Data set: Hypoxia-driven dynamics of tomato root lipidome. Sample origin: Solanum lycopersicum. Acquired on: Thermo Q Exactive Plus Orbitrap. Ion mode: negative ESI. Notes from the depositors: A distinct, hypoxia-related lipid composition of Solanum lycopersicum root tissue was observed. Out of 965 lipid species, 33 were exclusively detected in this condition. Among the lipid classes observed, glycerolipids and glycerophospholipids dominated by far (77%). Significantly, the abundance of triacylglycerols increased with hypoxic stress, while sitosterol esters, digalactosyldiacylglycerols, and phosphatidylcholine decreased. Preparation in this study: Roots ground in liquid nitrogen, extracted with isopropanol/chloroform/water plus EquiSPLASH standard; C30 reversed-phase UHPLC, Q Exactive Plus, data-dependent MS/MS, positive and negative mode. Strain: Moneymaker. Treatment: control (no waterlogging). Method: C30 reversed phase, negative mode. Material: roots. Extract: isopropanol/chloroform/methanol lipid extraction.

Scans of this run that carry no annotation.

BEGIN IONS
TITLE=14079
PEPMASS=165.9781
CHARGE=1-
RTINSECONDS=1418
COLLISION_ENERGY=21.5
134.006 1
165.978 100
END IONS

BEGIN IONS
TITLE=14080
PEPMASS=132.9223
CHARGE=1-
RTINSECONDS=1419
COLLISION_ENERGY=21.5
100.932 5
115.919 100
116.920 4
132.922 18
END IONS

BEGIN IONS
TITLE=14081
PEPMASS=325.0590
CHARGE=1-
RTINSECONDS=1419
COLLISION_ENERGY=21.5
161.017 1
162.025 29
163.033 13
232.819 1
291.887 1
325.059 100
END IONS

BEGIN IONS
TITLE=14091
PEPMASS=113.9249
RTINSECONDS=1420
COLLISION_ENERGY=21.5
56.967 4
57.033 4
68.994 100
69.998 98
97.930 10
113.925 64
END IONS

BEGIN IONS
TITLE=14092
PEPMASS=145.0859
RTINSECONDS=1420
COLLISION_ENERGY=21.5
83.049 21
99.080 5
99.924 4
100.932 31
101.059 21
101.932 5
115.919 100
116.919 9
116.927 5
145.086 11
END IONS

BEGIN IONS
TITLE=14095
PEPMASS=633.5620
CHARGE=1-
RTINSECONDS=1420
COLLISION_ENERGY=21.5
308.168 1
369.271 1
471.260 1
633.562 100
END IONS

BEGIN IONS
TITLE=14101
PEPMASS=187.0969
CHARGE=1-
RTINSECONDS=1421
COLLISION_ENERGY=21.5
59.012 4
91.113 2
115.919 3
116.095 2
125.096 50
126.100 2
141.129 2
143.898 3
154.164 2
158.892 2
159.894 5
169.086 2
183.859 2
187.097 100
END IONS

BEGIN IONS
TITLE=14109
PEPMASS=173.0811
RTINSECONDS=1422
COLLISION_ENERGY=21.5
59.012 6
111.080 57
116.927 5
127.111 7
129.090 5
173.081 100
END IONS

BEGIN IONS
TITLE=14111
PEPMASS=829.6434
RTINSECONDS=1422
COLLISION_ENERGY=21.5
65.895 3
221.860 3
279.233 60
280.237 75
281.240 41
282.243 9
367.359 10
368.363 23
369.365 14
370.368 5
566.412 6
572.130 4
829.642 100
END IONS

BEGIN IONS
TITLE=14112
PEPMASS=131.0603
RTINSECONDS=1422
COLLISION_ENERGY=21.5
58.922 3
67.957 4
85.064 5
87.044 27
89.086 4
99.924 7
113.925 19
131.060 100
END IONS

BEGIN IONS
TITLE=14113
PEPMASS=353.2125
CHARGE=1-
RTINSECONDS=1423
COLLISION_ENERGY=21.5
56.982 3
70.550 3
71.108 3
78.122 2
86.733 2
97.264 5
97.270 4
125.794 3
138.722 2
169.252 3
219.374 4
219.394 6
353.213 100
END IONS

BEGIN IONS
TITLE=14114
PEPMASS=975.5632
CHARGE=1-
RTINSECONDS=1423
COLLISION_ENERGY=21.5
214.048 6
270.968 8
271.984 4
288.979 6
371.733 4
535.211 12
564.403 7
565.309 3
565.407 6
579.203 37
621.327 11
623.339 26
639.332 14
666.332 6
667.327 100
883.553 58
975.558 14
END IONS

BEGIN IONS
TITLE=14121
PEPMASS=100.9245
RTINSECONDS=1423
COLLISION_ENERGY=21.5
58.994 3
100.925 100
END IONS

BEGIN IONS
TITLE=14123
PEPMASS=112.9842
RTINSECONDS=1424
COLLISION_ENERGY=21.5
68.994 100
112.984 10
END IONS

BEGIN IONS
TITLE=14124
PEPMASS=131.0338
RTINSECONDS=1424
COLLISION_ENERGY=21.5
85.064 29
87.044 91
113.925 100
131.033 24
END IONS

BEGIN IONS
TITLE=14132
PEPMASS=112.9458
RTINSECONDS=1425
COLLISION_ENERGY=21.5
68.994 100
END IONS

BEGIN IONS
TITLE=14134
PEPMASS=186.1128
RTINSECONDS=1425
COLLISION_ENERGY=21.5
125.096 64
158.892 5
169.086 4
186.113 100
END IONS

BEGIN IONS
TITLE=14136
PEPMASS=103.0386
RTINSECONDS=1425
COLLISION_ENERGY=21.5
57.033 100
59.049 14
100.924 10
103.039 22
END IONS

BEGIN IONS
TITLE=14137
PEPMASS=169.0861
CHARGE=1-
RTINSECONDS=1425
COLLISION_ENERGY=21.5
71.049 9
75.100 7
125.059 14
125.096 100
146.994 7
156.179 7
169.086 47
END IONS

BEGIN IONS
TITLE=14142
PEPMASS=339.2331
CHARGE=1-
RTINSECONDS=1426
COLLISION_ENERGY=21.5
163.111 4
339.233 100
END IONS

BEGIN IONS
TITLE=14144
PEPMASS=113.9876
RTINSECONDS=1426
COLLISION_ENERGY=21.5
52.962 2
57.033 3
59.049 5
68.994 100
69.998 81
70.028 3
83.914 3
97.930 14
113.988 16
END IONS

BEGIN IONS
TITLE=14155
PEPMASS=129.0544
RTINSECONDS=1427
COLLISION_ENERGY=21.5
57.088 11
69.966 100
69.970 24
79.099 11
85.028 40
101.023 12
129.054 19
END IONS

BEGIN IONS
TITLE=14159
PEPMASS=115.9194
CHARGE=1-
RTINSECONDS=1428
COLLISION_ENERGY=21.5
99.924 12
115.919 100
END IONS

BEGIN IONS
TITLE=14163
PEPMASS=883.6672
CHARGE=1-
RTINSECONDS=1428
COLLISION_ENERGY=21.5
153.184 79
163.032 80
172.001 73
208.166 78
561.114 100
723.733 90
END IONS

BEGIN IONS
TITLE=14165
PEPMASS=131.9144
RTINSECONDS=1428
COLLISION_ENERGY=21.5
71.006 5
71.010 3
99.924 6
100.932 7
115.919 100
END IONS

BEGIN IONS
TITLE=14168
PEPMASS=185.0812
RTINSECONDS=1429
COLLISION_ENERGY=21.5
125.096 26
140.899 71
141.091 85
156.894 100
185.081 69
END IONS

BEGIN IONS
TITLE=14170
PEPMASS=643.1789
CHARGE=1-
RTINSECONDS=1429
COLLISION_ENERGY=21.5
100.932 18
115.919 45
150.030 5
158.975 100
181.118 6
212.135 8
308.326 6
END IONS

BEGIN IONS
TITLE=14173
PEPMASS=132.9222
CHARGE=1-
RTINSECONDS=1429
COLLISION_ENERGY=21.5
100.932 6
115.919 100
116.919 4
132.922 20
END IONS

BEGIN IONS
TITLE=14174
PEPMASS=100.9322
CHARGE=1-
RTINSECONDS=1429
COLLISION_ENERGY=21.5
99.924 33
100.902 1
100.925 39
100.932 100
100.966 3
END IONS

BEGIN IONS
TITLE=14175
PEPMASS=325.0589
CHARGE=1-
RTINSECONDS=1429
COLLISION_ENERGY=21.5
161.017 1
162.025 29
163.033 16
325.059 100
END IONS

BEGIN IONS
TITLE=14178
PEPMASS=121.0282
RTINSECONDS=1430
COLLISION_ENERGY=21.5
82.041 3
117.854 3
121.028 100
END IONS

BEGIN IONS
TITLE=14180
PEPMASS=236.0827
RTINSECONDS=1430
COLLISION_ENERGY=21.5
87.924 10
91.930 36
103.919 48
145.930 12
174.009 29
176.024 96
178.040 100
190.928 13
203.941 10
204.940 12
236.083 25
END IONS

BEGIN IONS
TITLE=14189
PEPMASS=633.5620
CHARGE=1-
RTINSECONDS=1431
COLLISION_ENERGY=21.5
70.398 6
97.268 1
633.562 100
END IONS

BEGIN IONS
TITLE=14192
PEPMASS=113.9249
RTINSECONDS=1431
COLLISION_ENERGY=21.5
59.049 1
68.994 58
69.998 49
70.888 7
70.891 2
78.885 1
97.930 14
113.925 100
END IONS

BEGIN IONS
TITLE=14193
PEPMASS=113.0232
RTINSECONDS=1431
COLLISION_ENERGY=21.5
68.994 100
END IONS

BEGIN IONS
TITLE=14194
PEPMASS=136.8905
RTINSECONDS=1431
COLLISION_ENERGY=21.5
75.964 2
93.033 26
120.051 2
136.891 100
END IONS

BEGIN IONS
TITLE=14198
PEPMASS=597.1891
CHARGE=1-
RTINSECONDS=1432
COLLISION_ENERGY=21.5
83.054 4
100.932 21
112.984 12
115.919 48
121.042 3
131.942 4
158.974 100
286.935 4
361.424 4
END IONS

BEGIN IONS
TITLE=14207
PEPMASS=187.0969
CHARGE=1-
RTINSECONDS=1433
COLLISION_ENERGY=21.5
54.999 2
99.924 3
115.919 3
125.096 52
126.100 5
128.022 2
142.897 19
142.943 2
143.107 2
143.898 26
158.892 36
159.893 45
178.079 2
187.097 100
END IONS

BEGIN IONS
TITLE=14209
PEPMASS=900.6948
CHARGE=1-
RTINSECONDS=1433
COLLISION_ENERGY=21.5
69.920 3
100.039 68
101.023 5
119.033 6
142.050 10
160.060 4
163.032 4
187.239 4
255.233 100
269.249 86
279.232 5
297.243 56
327.255 5
357.262 6
390.769 4
468.411 3
564.929 4
616.465 4
854.690 16
900.693 12
END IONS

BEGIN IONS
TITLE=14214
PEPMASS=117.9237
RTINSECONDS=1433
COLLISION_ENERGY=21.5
99.924 51
100.924 9
101.923 3
117.927 100
END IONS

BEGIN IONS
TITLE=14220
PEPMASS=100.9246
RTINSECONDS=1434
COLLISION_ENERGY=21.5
83.929 1
100.925 100
END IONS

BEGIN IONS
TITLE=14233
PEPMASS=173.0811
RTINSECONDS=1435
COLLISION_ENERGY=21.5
59.012 9
70.978 16
78.977 3
84.047 3
99.924 11
111.080 47
115.919 5
116.927 6
116.939 3
127.111 6
129.055 4
129.878 14
145.034 5
173.081 100
END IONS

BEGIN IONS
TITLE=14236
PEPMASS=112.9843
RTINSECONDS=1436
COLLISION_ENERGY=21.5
68.994 100
112.984 10
END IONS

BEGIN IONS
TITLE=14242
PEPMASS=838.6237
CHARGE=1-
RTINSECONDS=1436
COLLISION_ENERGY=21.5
100.932 13
115.919 42
158.975 100
END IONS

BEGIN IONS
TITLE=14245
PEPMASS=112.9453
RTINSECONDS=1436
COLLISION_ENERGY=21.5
68.994 100
END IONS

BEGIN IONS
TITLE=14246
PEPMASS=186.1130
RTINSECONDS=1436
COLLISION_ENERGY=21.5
99.925 3
115.920 4
116.033 2
117.917 3
125.096 50
139.888 6
141.904 4
142.094 3
142.897 29
143.070 3
158.892 39
186.113 100
END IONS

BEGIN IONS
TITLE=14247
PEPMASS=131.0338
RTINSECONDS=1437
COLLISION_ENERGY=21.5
85.065 8
87.044 25
98.938 5
99.924 33
111.868 4
113.925 100
131.034 17
END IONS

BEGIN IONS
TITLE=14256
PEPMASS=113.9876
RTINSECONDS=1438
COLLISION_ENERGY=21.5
57.033 4
59.049 3
68.994 100
69.998 100
97.930 28
113.988 17
END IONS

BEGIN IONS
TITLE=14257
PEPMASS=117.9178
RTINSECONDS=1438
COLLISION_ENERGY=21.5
99.924 100
100.924 16
101.923 5
117.918 37
END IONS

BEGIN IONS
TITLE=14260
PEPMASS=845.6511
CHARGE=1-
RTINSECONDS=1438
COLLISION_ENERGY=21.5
88.972 40
124.134 43
179.028 100
219.000 65
219.018 65
363.409 47
485.678 50
555.841 52
734.671 47
END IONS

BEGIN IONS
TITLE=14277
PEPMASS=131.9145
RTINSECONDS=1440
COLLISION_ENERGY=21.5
99.924 7
100.932 7
115.919 100
END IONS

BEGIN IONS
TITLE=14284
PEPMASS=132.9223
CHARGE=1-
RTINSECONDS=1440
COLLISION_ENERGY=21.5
100.932 9
115.919 100
116.920 4
132.922 19
END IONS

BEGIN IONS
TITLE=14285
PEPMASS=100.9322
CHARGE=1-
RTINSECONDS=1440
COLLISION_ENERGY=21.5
99.924 28
100.898 1
100.925 33
100.932 100
100.965 1
END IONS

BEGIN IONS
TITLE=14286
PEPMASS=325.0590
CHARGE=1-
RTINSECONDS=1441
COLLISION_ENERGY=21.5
70.894 1
161.017 1
162.025 30
163.033 15
325.059 100
END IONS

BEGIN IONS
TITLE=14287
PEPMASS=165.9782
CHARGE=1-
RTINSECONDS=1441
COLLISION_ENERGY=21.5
57.975 1
134.006 1
165.978 100
END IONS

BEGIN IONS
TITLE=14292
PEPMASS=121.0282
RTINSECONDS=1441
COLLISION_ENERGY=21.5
68.916 79
94.028 3
107.051 3
121.028 100
END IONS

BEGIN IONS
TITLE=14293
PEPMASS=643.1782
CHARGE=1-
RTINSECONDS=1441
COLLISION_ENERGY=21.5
100.932 17
115.919 47
150.144 3
158.975 100
168.003 3
491.848 3
END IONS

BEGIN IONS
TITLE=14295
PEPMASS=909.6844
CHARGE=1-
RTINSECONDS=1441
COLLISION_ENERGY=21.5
71.979 54
72.889 54
84.966 67
108.932 57
120.085 54
163.032 100
260.284 71
297.863 65
399.466 61
518.502 59
END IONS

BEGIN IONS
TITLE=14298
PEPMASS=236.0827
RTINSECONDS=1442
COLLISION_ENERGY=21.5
61.038 5
91.930 23
103.919 32
107.925 10
146.937 7
162.893 6
174.008 29
176.024 84
178.040 100
190.928 13
203.941 12
204.940 22
236.084 23
END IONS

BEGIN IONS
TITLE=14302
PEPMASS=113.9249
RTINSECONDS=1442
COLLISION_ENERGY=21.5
68.994 44
69.998 37
97.930 14
113.925 100
END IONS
